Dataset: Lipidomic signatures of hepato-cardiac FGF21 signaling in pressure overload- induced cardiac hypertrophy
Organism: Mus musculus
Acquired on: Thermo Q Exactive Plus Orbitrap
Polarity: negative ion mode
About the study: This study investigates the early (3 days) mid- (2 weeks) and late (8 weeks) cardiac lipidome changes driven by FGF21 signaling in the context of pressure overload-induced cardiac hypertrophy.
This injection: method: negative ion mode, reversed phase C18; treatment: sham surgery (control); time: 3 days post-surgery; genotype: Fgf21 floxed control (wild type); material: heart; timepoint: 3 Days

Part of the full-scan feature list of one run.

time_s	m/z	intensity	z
990	1457.032	1.9e5	1
990	1483.048	1.1e5	1
990	876.803	6.5e4	-
992	990.851	1.3e5	1
992	902.820	7.4e4	-
994	433.012	6.5e4	-
995	159.978	1.5e5	-
996	159.065	8.9e4	-
996	259.119	7.0e4	-
997	202.856	3.1e5	-
997	164.838	2.2e5	-
997	156.980	2.1e5	-
997	197.962	2.0e5	-
997	193.853	1.9e5	-
997	172.831	1.9e5	-
997	723.480	1.5e5	2
997	187.097	1.5e5	-
997	340.860	1.3e5	-
997	261.914	1.2e5	-
997	174.826	1.1e5	-
997	201.112	1.0e5	-
997	162.892	1.0e5	-
997	175.865	1.0e5	-
997	723.498	9.4e4	1
997	173.081	8.9e4	-
997	162.913	7.9e4	-
997	159.893	7.3e4	-
997	196.901	7.3e4	-
997	169.830	7.2e4	-
997	747.480	6.4e4	-
997	156.894	6.3e4	-
997	166.835	6.2e4	-
998	174.955	3.0e5	-
998	201.940	3.0e5	-
998	218.877	2.8e5	-
998	191.856	2.0e5	-
998	198.941	2.0e5	-
998	162.841	1.9e5	-
998	342.856	1.8e5	-
998	341.858	1.7e5	-
